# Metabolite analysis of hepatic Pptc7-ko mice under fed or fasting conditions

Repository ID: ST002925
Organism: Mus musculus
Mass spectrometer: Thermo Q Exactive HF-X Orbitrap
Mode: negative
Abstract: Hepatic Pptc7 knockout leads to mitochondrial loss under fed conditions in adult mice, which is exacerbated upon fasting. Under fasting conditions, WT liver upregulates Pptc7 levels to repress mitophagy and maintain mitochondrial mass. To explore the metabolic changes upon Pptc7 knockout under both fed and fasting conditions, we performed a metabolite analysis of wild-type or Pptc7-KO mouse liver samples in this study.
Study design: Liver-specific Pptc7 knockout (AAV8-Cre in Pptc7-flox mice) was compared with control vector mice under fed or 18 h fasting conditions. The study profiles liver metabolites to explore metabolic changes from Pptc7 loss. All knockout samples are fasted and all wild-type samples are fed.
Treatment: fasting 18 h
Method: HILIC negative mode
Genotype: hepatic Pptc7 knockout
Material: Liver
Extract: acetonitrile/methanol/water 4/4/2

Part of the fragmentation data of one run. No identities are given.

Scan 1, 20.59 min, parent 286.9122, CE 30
# 50-100%
232.9247

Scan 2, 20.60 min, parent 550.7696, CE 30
# 50-100%
532.7592 / 550.7701
# 0-15%
53.9191 / 147.1274 / 274.8810 / 310.1982 / 341.0488 / 353.2029 / 508.8131 / 535.5835

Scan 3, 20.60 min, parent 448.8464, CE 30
# 50-100%
412.8255
# 0-15%
370.8686

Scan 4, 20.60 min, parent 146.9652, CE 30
# 50-100%
61.9873
# 0-15%
51.2412 / 67.6051 / 85.7356 / 91.3019 / 100.3043 / 111.4172 / 120.8474 / 136.7286 / 141.6995

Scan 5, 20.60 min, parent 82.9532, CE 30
# 50-100%
82.9532
# 0-15%
66.9582

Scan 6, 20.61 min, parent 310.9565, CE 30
# 50-100%
274.8811 / 292.8917
# 0-15%
232.9247

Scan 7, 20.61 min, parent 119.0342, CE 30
# 50-100%
52.0483 / 62.1995 / 83.3576 / 102.6178 / 104.5381 / 116.2921

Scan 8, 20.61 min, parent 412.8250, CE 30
# 50-100%
412.8253
# 0-15%
82.9532 / 370.8685

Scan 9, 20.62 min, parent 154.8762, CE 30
# 50-100%
59.0128
# 0-15%
58.9832 / 59.0414 / 136.9360

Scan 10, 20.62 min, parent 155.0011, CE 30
# 50-100%
59.0129
# 0-15%
58.9832 / 59.0415 / 136.9360

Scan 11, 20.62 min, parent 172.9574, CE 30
# 50-100%
154.9467
# 0-15%
76.9689 / 136.9358 / 154.8219 / 172.9574

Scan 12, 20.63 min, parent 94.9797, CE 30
# 50-100%
76.9691
# 15-50%
94.9797
# 0-15%
76.9249

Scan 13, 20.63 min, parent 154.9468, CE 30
# 50-100%
59.0128
# 15-50%
154.9467
# 0-15%
136.9360

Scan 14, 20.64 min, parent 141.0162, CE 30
# 50-100%
59.0128
# 0-15%
67.9686 / 70.0064 / 91.0281 / 99.9551 / 106.0828

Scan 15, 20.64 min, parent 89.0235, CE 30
# 50-100%
89.0236
# 0-15%
50.9464 / 60.9921 / 71.0130 / 87.0080

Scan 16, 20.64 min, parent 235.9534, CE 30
# 50-100%
61.9873
# 0-15%
59.0128 / 61.9557 / 217.9095

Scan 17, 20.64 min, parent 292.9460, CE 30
# 50-100%
274.8813
# 15-50%
232.9247

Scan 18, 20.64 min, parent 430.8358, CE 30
# 50-100%
412.8257

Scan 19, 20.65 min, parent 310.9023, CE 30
# 50-100%
274.8813 / 292.8919
# 0-15%
232.9246

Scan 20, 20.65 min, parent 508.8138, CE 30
# 50-100%
508.8133
# 15-50%
490.8027
# 0-15%
412.8250 / 472.7950

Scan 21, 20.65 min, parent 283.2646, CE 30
# 50-100%
283.2644
# 0-15%
201.0253

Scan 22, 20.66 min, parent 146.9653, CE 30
# 50-100%
61.9873
# 0-15%
57.1249 / 70.0886 / 80.4251 / 80.5772 / 133.8196

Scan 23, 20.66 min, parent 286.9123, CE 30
# 50-100%
232.9248

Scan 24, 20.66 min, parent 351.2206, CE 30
# 50-100%
255.2331
# 15-50%
116.9277 / 274.8814 / 292.8917 / 314.8735
# 0-15%
85.8879 / 96.9591 / 149.8398 / 198.9067 / 208.1815 / 255.8810 / 293.8901 / 294.8888 / 332.8453

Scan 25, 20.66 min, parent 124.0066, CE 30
# 50-100%
124.0066
# 15-50%
79.9564
# 0-15%
60.9373 / 94.0292

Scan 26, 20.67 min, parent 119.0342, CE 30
# 50-100%
62.4341 / 63.7477 / 66.0275 / 69.2974 / 73.8534 / 110.2677 / 114.1215

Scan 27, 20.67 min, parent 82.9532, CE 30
# 50-100%
82.9532
# 0-15%
66.9582

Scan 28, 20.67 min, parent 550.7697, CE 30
# 50-100%
532.7590 / 550.7701
# 0-15%
87.0906 / 132.9725 / 241.0739 / 274.8809 / 415.8233 / 434.8130 / 508.8138 / 516.1313 / 520.4853

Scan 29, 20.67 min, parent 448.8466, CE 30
# 50-100%
412.8255
# 0-15%
370.8695

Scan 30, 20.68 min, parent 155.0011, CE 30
# 50-100%
59.0128
# 0-15%
58.9832 / 136.9361

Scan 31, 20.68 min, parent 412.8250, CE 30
# 50-100%
412.8254
# 0-15%
82.9532 / 254.9071

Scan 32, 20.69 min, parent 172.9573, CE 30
# 50-100%
154.9467
# 0-15%
76.9689 / 136.9359 / 154.8219 / 172.9574

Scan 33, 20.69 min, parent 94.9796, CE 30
# 50-100%
76.9692
# 15-50%
94.9798
# 0-15%
76.9252

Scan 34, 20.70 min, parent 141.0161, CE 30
# 50-100%
59.0128
# 0-15%
56.7732 / 56.7840 / 60.7131 / 61.3387 / 67.6605 / 82.0151 / 94.1688 / 107.2820 / 115.0354 / 115.2123 / 133.7519 / 137.7956

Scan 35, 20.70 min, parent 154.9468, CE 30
# 50-100%
59.0128
# 15-50%
154.9467
# 0-15%
136.9361

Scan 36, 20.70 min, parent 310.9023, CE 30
# 50-100%
274.8812 / 292.8917
# 0-15%
232.9243

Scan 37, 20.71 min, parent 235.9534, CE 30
# 50-100%
61.9873
# 0-15%
59.0128 / 61.9558 / 62.0199 / 217.9095

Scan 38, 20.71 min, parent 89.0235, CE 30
# 50-100%
89.0235
# 0-15%
60.9921 / 71.0128 / 87.0079

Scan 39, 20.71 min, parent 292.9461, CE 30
# 50-100%
274.8814
# 15-50%
232.9248

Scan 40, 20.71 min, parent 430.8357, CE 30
# 50-100%
412.8252

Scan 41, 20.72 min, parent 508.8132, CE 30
# 50-100%
508.8130
# 15-50%
490.8024
# 0-15%
412.8249

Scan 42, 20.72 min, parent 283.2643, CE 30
# 50-100%
283.2646
# 0-15%
201.0254

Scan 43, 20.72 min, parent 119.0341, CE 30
# 50-100%
52.9631 / 61.9872 / 62.8864 / 94.0289 / 112.9497 / 113.1418

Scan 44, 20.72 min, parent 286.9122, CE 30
# 50-100%
232.9247

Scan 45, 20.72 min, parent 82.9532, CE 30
# 50-100%
82.9532
# 0-15%
66.9582

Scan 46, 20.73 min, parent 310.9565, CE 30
# 50-100%
274.8812 / 292.8917
# 0-15%
232.9246

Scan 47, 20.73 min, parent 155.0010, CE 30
# 50-100%
59.0128
# 0-15%
58.9835 / 59.0414 / 136.9359

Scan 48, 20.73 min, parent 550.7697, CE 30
# 50-100%
532.7590 / 550.7700
# 0-15%
63.9440 / 66.9590 / 88.0225 / 133.0216 / 274.8811 / 274.9286 / 291.3081 / 300.0373 / 508.8138

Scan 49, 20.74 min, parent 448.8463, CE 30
# 50-100%
412.8254
# 0-15%
370.8694

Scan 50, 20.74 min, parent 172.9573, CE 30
# 50-100%
154.9468
# 0-15%
76.9690 / 136.9358 / 154.8208 / 172.9574

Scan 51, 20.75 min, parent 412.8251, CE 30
# 50-100%
412.8255
# 0-15%
82.9532 / 254.9068 / 370.8689

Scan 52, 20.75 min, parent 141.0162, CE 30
# 50-100%
59.0128
# 0-15%
58.6137 / 63.1238 / 74.1204 / 81.2869 / 89.0165 / 120.3514

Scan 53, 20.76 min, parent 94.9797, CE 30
# 50-100%
76.9690
# 15-50%
94.9797
# 0-15%
76.9251

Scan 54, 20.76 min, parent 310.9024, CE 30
# 50-100%
274.8811 / 292.8916
# 0-15%
232.9244

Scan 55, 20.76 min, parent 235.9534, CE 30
# 50-100%
61.9873
# 0-15%
59.0128 / 217.9095

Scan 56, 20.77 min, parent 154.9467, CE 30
# 50-100%
59.0129
# 15-50%
154.9467
# 0-15%
58.9835 / 136.9361

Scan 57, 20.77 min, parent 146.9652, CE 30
# 50-100%
61.9874
# 0-15%
51.8140 / 67.4473 / 68.2132 / 72.5118 / 90.4864 / 95.6984 / 102.8431

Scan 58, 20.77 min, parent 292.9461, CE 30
# 50-100%
274.8812
# 15-50%
232.9247

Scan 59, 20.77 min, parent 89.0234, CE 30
# 50-100%
89.0235
# 0-15%
60.9920 / 71.0128 / 87.0079

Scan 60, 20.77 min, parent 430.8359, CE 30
# 50-100%
412.8253

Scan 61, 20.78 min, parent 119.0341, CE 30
# 50-100%
52.8506 / 53.8109 / 57.6018 / 58.4351 / 63.3105 / 69.3166 / 69.5745 / 107.2817 / 107.2855 / 116.6931

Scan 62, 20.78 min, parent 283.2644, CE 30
# 50-100%
283.2645
# 0-15%
201.0251

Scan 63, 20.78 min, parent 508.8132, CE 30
# 50-100%
508.8135
# 15-50%
490.8029
# 0-15%
227.1748 / 412.8254 / 472.7931

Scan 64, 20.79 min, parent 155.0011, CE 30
# 50-100%
59.0128
# 0-15%
58.9835 / 59.0414 / 136.9361

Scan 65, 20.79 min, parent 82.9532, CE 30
# 50-100%
82.9532
# 0-15%
66.9582

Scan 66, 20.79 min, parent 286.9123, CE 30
# 50-100%
232.9247

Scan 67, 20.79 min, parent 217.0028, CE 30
# 50-100%
59.0128
# 15-50%
174.9920 / 217.0029
# 0-15%
156.9437 / 198.9540

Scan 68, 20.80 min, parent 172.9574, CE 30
# 50-100%
154.9467
# 0-15%
76.9689 / 136.9358 / 154.8219 / 172.9573

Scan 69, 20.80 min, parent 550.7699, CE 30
# 50-100%
532.7592 / 550.7700
# 0-15%
60.9907 / 63.0334 / 65.8983 / 97.9096 / 119.0937 / 163.0078 / 230.8649 / 249.7238 / 274.8810 / 298.2887 / 476.1209 / 508.8146

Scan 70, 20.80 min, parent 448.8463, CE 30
# 50-100%
412.8253
# 0-15%
370.8687

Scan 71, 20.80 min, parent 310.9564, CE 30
# 50-100%
274.8812 / 292.8918
# 0-15%
232.9247

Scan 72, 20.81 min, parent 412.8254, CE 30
# 50-100%
412.8254
# 0-15%
82.9532

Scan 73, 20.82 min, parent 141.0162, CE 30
# 50-100%
59.0128
# 0-15%
54.6151 / 59.2196 / 71.6043 / 72.4520 / 73.3632 / 80.3207 / 80.3407 / 82.5998 / 97.3865 / 98.6467 / 122.5892 / 134.0486

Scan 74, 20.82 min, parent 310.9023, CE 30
# 50-100%
274.8812 / 292.8918
# 0-15%
232.9246

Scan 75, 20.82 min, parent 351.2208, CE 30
# 50-100%
255.2332
# 15-50%
116.9276 / 274.8813 / 292.8918
# 0-15%
116.9713 / 140.1152 / 194.9055 / 232.9243 / 294.8894 / 300.0550 / 314.8740 / 322.3646 / 332.8458 / 347.9474

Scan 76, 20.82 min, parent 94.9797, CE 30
# 50-100%
76.9691
# 15-50%
94.9797
# 0-15%
76.9255

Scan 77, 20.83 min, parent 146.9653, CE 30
# 50-100%
61.9873
# 0-15%
50.6940 / 50.9296 / 52.4697 / 61.4868 / 62.8090 / 63.0884 / 64.6249 / 69.5888 / 74.6078 / 95.6961 / 107.2857 / 145.4415

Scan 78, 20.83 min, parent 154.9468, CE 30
# 50-100%
59.0128
# 15-50%
154.9467
# 0-15%
136.9360

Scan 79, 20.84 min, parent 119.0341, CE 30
# 50-100%
57.6216 / 77.3584 / 94.0290 / 94.8923 / 109.6868 / 109.9018

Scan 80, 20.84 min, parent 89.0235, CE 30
# 50-100%
89.0235
# 0-15%
60.9923 / 71.0129 / 87.0080

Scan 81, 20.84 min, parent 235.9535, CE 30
# 50-100%
61.9874
# 0-15%
59.0129 / 61.9562 / 217.9093

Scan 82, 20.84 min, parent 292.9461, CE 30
# 50-100%
274.8812
# 15-50%
232.9247

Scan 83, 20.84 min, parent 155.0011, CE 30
# 50-100%
59.0128
# 0-15%
58.9835 / 59.0414 / 136.9359

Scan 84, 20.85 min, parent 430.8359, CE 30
# 50-100%
412.8252

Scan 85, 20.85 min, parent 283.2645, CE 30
# 50-100%
283.2644
# 0-15%
201.0251

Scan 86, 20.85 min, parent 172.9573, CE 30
# 50-100%
154.9467
# 0-15%
76.9690 / 154.8219 / 172.9574

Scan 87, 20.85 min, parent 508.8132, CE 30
# 50-100%
508.8132
# 15-50%
490.8027
# 0-15%
412.8253 / 472.7945

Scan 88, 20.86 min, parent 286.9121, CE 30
# 50-100%
232.9248

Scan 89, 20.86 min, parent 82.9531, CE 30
# 50-100%
82.9533
# 0-15%
66.9583

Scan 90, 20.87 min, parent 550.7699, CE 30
# 50-100%
532.7592 / 550.7700
# 0-15%
61.8970 / 104.0077 / 274.8817 / 337.1948 / 434.8098 / 508.8141

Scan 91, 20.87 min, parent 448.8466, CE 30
# 50-100%
412.8254
# 0-15%
370.8690
